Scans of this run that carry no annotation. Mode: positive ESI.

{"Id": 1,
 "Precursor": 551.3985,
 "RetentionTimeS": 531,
 "peaks": [[131.0004, 5], [149.0114, 5], [197.1183, 7], [206.1237, 9], [243.1420, 5], [263.2376, 4], [319.1923, 5], [337.2044, 26], [338.2079, 2], [355.2151, 3], [374.2590, 100], [374.7597, 42], [375.2593, 13], [393.2330, 3], [394.7735, 3], [551.3979, 16]]}

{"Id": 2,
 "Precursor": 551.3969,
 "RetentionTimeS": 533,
 "peaks": [[131.0011, 5], [149.0132, 5], [167.0216, 2], [197.1189, 5], [206.1247, 4], [243.1415, 5], [319.1944, 6], [337.2043, 24], [337.2746, 3], [338.2093, 7], [355.2114, 4], [374.2579, 100], [374.7610, 42], [375.2610, 9], [393.2300, 3], [394.7740, 3], [551.4007, 14]]}

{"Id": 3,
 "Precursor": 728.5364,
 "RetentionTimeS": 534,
 "peaks": [[197.1206, 2], [206.1256, 2], [319.1943, 3], [337.2056, 12], [374.2583, 39], [374.7607, 19], [375.2598, 4], [377.2659, 100], [378.2696, 16], [551.3975, 19], [551.8990, 16], [552.4020, 5]]}

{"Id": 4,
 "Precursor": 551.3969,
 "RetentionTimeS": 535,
 "peaks": [[123.1173, 3], [131.0017, 3], [167.0225, 2], [197.1206, 6], [206.1253, 7], [243.1410, 6], [263.2420, 3], [319.1971, 5], [337.2051, 21], [337.2735, 2], [338.2116, 4], [355.2150, 4], [374.2591, 100], [374.7599, 51], [375.2618, 12], [375.7614, 2], [393.2257, 3], [394.7743, 3], [435.2180, 4], [523.2733, 2], [551.3986, 11]]}

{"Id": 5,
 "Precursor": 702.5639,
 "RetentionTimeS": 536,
 "peaks": [[347.1904, 2], [347.2548, 2], [348.2868, 100], [349.2885, 16], [377.2123, 4], [377.2665, 40], [378.2719, 8]]}

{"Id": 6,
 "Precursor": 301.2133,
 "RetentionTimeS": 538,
 "peaks": [[95.0884, 11], [99.1185, 6], [119.0842, 10], [135.1073, 11], [139.1081, 6], [145.0934, 6], [161.1285, 6], [165.0893, 6], [171.1106, 5], [175.1538, 6], [177.0600, 6], [181.1655, 7], [201.1445, 5], [219.2112, 10], [237.2228, 8], [247.1709, 6], [254.2873, 12], [259.1696, 7], [272.2906, 5], [274.2489, 6], [278.1596, 6], [282.2785, 13], [283.2716, 7], [285.0739, 6], [285.1783, 6], [291.1579, 6], [299.3658, 6], [301.2110, 100]]}

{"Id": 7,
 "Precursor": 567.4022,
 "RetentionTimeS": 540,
 "peaks": [[95.0862, 4], [121.1027, 7], [123.1200, 3], [127.0387, 4], [135.1178, 3], [145.0496, 12], [145.1014, 3], [159.1174, 3], [161.1323, 3], [163.1502, 5], [173.1373, 4], [187.1474, 3], [189.1628, 6], [191.1786, 5], [199.1467, 3], [201.1642, 11], [203.1783, 11], [217.1956, 4], [219.1781, 3], [229.1907, 4], [241.1967, 4], [255.2107, 3], [269.2291, 3], [423.3206, 10], [423.3608, 100], [424.3679, 17], [564.4577, 6], [565.4700, 3]]}

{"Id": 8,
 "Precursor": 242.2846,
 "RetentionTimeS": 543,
 "peaks": [[79.0562, 7], [97.0932, 8], [111.1145, 9], [115.0764, 7], [123.0312, 9], [131.0880, 11], [132.9845, 11], [135.1148, 24], [139.1163, 8], [144.0640, 6], [149.1336, 6], [157.1012, 7], [163.1387, 8], [167.1473, 9], [196.9347, 8], [206.1871, 8], [209.1453, 8], [222.1036, 13], [223.2016, 12], [224.2167, 7], [230.9530, 9], [242.2873, 100]]}

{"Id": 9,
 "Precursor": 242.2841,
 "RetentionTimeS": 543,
 "peaks": [[95.0881, 9], [97.0626, 10], [125.0979, 8], [131.0044, 9], [167.1461, 6], [173.9757, 6], [181.9761, 10], [205.1909, 9], [214.0988, 4], [223.2027, 6], [242.2818, 100]]}

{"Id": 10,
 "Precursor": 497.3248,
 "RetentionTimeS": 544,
 "peaks": [[75.0458, 4], [97.0977, 4], [98.9857, 32], [111.1235, 2], [121.1032, 2], [123.1177, 2], [133.1038, 3], [141.0704, 4], [155.0105, 100], [172.0975, 2], [173.0224, 19], [225.0716, 2], [229.0455, 40], [244.1485, 3], [245.0946, 3], [250.2505, 2], [257.1787, 3], [325.3136, 7], [411.2072, 2], [423.2866, 5], [439.5011, 4], [451.1855, 3], [456.2064, 2], [458.3557, 2], [482.3450, 3], [483.3420, 2], [494.3833, 3], [497.3223, 70]]}

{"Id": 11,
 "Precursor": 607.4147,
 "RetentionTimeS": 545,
 "peaks": [[83.0875, 5], [127.0401, 9], [131.0306, 5], [141.0209, 5], [145.0495, 6], [145.0889, 4], [147.0465, 4], [149.1351, 4], [165.0908, 100], [166.0961, 7], [189.1651, 4], [195.1691, 5], [201.1563, 5], [227.1804, 4], [279.2313, 11], [341.1345, 4], [365.3180, 15], [423.3136, 4], [423.3582, 15], [424.3618, 8], [424.3861, 9], [429.3688, 5], [431.3860, 40], [432.3909, 16], [433.3909, 5], [593.4778, 5], [604.3449, 4], [605.3347, 6]]}

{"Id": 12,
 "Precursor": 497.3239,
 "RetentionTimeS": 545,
 "peaks": [[75.0468, 3], [81.0736, 2], [83.0876, 6], [95.0855, 5], [97.1020, 3], [98.9847, 20], [109.1035, 3], [125.1293, 3], [155.0089, 100], [156.0135, 8], [173.0196, 17], [173.1449, 2], [228.7757, 2], [229.0455, 51], [230.0494, 3], [232.0493, 2], [267.2684, 2], [325.3107, 7], [327.3324, 3], [329.2061, 2], [423.2789, 11], [424.2803, 2], [480.4318, 2], [494.3674, 2], [494.4205, 3], [495.2960, 2], [495.3379, 3], [497.3230, 78]]}

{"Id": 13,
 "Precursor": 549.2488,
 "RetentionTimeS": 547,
 "peaks": [[184.0695, 3], [219.1740, 4], [223.1190, 3], [392.1903, 2], [405.2060, 3], [405.3425, 3], [419.2201, 7], [420.2310, 9], [421.2353, 10], [422.2421, 3], [433.2048, 17], [434.2086, 3], [434.2451, 2], [447.2154, 9], [448.2233, 4], [449.2281, 4], [461.2039, 8], [462.2037, 2], [463.2127, 5], [493.2562, 6], [494.2630, 4], [521.2535, 19], [522.2527, 7], [522.3077, 2], [537.9964, 3], [546.4110, 2], [546.7882, 3], [549.2507, 100]]}

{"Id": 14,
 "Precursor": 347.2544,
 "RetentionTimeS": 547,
 "peaks": [[109.1014, 6], [113.0551, 4], [133.1029, 6], [147.1269, 8], [165.1270, 3], [169.9470, 3], [177.0027, 4], [189.0037, 5], [193.1156, 4], [215.1780, 5], [221.0292, 5], [228.0517, 4], [261.1450, 4], [292.1867, 7], [293.1217, 4], [299.2371, 5], [303.9661, 4], [311.7320, 7], [325.6780, 5], [328.9572, 7], [331.2097, 4], [334.1808, 5], [345.1130, 5], [345.2286, 3], [347.2552, 100]]}

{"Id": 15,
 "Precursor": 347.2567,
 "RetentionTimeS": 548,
 "peaks": [[123.1209, 7], [136.9325, 7], [160.1179, 6], [177.9929, 6], [201.1637, 4], [203.0258, 7], [215.0265, 6], [216.0813, 5], [248.1717, 9], [261.2312, 11], [275.1645, 6], [280.1812, 7], [283.2874, 6], [293.2858, 5], [304.9563, 4], [313.1171, 6], [323.1083, 10], [325.6789, 5], [330.3159, 5], [332.2215, 5], [332.2911, 4], [334.2405, 3], [340.8983, 5], [345.1651, 3], [345.2411, 8], [345.2736, 7], [347.2549, 100]]}

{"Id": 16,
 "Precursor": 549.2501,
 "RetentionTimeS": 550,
 "peaks": [[83.0846, 3], [131.0705, 5], [184.0714, 5], [219.1692, 6], [271.2930, 5], [390.1895, 3], [405.2048, 4], [407.2185, 3], [419.1832, 3], [420.2329, 7], [421.2374, 5], [433.2016, 5], [434.2112, 4], [436.2289, 4], [447.2227, 4], [461.2045, 9], [475.2277, 4], [493.2603, 8], [495.2568, 3], [521.2592, 11], [522.2578, 7], [523.2435, 4], [531.2980, 15], [532.3031, 3], [533.2804, 3], [534.2911, 4], [546.3469, 4], [549.2499, 100]]}

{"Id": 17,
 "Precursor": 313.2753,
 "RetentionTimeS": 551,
 "peaks": [[85.1029, 9], [92.0502, 7], [99.1212, 11], [103.0718, 5], [105.0319, 8], [109.1021, 7], [140.9699, 5], [149.0592, 5], [153.0546, 8], [161.1369, 7], [179.0415, 9], [209.2245, 6], [218.1505, 9], [221.1374, 8], [228.0995, 9], [229.0787, 7], [229.1985, 7], [239.2403, 8], [243.1652, 9], [248.2495, 8], [257.2371, 8], [272.2961, 7], [278.8628, 3], [279.3008, 3], [281.1799, 11], [288.6995, 11], [313.2722, 100]]}

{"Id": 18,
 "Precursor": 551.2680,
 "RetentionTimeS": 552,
 "peaks": [[131.0699, 12], [142.0255, 2], [184.0745, 12], [219.1737, 2], [220.1788, 2], [369.3344, 3], [393.2074, 4], [422.2446, 5], [423.2517, 5], [433.2030, 2], [435.2180, 5], [436.2525, 2], [449.2015, 2], [450.2420, 2], [451.2267, 2], [462.1875, 2], [463.2082, 4], [495.2748, 3], [521.2510, 2], [523.2689, 9], [524.2761, 4], [531.2952, 6], [533.2905, 3], [548.4700, 10], [549.2542, 17], [549.3495, 2], [549.4742, 4], [551.2670, 100]]}

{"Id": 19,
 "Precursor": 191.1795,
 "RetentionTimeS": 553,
 "peaks": [[121.1026, 7], [135.0375, 12], [170.1198, 23], [191.1826, 100]]}

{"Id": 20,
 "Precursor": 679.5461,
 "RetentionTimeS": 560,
 "peaks": [[349.2210, 3], [349.2717, 100], [350.2727, 35], [350.7637, 2], [351.2745, 6], [353.2671, 55], [354.2693, 7], [515.4008, 3], [677.4918, 4]]}

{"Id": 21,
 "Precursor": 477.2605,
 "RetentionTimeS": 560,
 "peaks": [[110.0594, 4], [118.9209, 4], [128.0553, 5], [145.0278, 6], [153.1285, 4], [177.0517, 15], [177.1361, 7], [185.0143, 4], [217.1849, 4], [218.1208, 4], [219.1644, 5], [261.1250, 4], [278.1069, 6], [308.1167, 5], [331.2170, 6], [355.2409, 4], [359.8301, 4], [363.1122, 9], [419.2361, 6], [428.3540, 4], [438.2656, 4], [441.3560, 6], [451.2238, 4], [459.3430, 4], [474.3495, 7], [475.2779, 8], [475.4036, 6], [477.2605, 100]]}

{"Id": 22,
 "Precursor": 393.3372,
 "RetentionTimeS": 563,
 "peaks": [[95.0808, 3], [97.1031, 3], [110.1047, 4], [117.0478, 4], [123.0442, 100], [124.0483, 9], [137.0594, 5], [195.1195, 3], [202.9776, 4], [227.0097, 4], [228.9737, 3], [239.2344, 4], [253.1930, 3], [260.0935, 3], [264.0580, 3], [277.2048, 5], [329.2112, 3], [337.1971, 5], [347.2564, 16], [374.6535, 4], [375.2292, 3], [375.3255, 81], [376.3300, 22], [377.3240, 9], [386.8929, 3], [391.2463, 3], [391.2693, 4], [393.3341, 26]]}

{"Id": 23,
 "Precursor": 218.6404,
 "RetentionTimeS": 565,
 "peaks": [[100.9895, 14], [107.0834, 5], [130.9828, 9], [131.0021, 52], [133.0994, 5], [135.1172, 12], [149.0115, 100], [149.1355, 9], [153.0124, 19], [154.9337, 9], [156.0161, 16], [166.1734, 11], [167.0217, 36], [169.0211, 5], [171.0193, 15], [173.1138, 9], [180.0005, 7], [188.1358, 7], [207.1303, 68], [207.9109, 5], [208.2256, 7], [209.1265, 28], [213.0273, 11], [217.1062, 17]]}

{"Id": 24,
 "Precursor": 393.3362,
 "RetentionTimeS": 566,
 "peaks": [[83.0883, 4], [109.1037, 3], [123.0443, 100], [124.0492, 14], [133.1086, 2], [137.0571, 3], [143.0857, 2], [147.0805, 3], [165.0758, 2], [183.0372, 3], [195.1249, 4], [196.1303, 3], [209.1404, 2], [276.9320, 3], [279.2231, 3], [314.6864, 2], [319.2581, 5], [321.2173, 4], [339.2905, 3], [347.2606, 26], [348.2578, 2], [352.6691, 2], [361.2123, 3], [375.3246, 50], [375.7892, 3], [376.3257, 17], [391.2298, 4], [393.3361, 57]]}

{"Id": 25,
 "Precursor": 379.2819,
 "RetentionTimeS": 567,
 "peaks": [[84.0819, 1], [95.0840, 1], [108.1020, 2], [109.0985, 1], [112.0296, 4], [116.9845, 2], [118.9809, 1], [121.0333, 4], [126.0437, 2], [132.0070, 1], [149.0156, 3], [178.1281, 1], [210.1437, 2], [223.0507, 1], [244.1525, 5], [339.2196, 6], [340.2325, 2], [341.2183, 2], [342.1844, 1], [344.2059, 2], [346.7038, 2], [357.2409, 1], [358.2316, 3], [359.1663, 2], [376.7742, 10], [377.2691, 5], [377.7759, 2], [379.2815, 100]]}

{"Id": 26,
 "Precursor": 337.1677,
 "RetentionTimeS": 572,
 "peaks": [[121.1044, 4], [131.0030, 5], [140.9844, 8], [143.0012, 6], [144.9932, 6], [147.0137, 6], [167.0360, 5], [169.0152, 7], [170.9951, 8], [171.0301, 6], [174.9891, 10], [183.0269, 9], [185.0099, 7], [189.0047, 29], [199.0001, 5], [201.0070, 11], [203.0190, 11], [207.0711, 4], [215.0184, 6], [217.0126, 4], [217.0341, 6], [223.1043, 6], [225.0391, 7], [239.0578, 12], [292.2640, 8], [335.1488, 7], [335.1743, 7], [337.1660, 100]]}

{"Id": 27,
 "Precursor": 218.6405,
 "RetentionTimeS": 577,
 "peaks": [[81.0694, 9], [85.1033, 13], [93.0659, 9], [100.9879, 10], [109.1031, 9], [121.1042, 10], [131.0014, 22], [149.0130, 49], [149.1333, 7], [150.0123, 13], [167.0231, 48], [185.0319, 23], [197.0995, 5], [198.1124, 14], [202.0888, 14], [207.0578, 17], [207.0935, 14], [207.1332, 100], [216.1351, 28], [217.1094, 14], [217.1359, 10]]}

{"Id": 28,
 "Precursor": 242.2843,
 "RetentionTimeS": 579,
 "peaks": [[93.0731, 7], [167.0813, 8], [167.1580, 6], [171.0298, 4], [178.1804, 9], [200.2002, 3], [209.0862, 6], [228.8866, 4], [242.2863, 100]]}

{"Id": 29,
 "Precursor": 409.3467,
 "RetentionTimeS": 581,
 "peaks": [[95.0861, 28], [109.0991, 17], [119.0857, 26], [121.0964, 14], [123.0848, 19], [133.1018, 28], [149.1292, 15], [161.1312, 26], [165.1581, 13], [166.0925, 10], [185.1329, 15], [189.1635, 13], [191.1149, 15], [217.1640, 14], [217.1943, 12], [219.1754, 15], [245.1913, 20], [257.1917, 11], [282.2490, 14], [289.2890, 11], [327.2722, 21], [328.2452, 12], [337.2139, 11], [351.3189, 18], [356.2250, 11], [391.3343, 21], [407.3173, 15], [409.3416, 100]]}

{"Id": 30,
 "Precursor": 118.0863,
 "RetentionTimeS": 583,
 "peaks": [[97.9437, 3], [118.0865, 100]]}

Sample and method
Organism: Mus musculus
Instrument: maXis
Study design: Metabolomics of a mouse model of autism induced by maternal immune stimulation (poly I:C) in pregnant mice, with offspring or dams carrying or not Streptococcus colonization. Many tissues and biofluids (feces, brain, liver, placenta, intestine, serum, urine) were sampled.
Material: feces
Study: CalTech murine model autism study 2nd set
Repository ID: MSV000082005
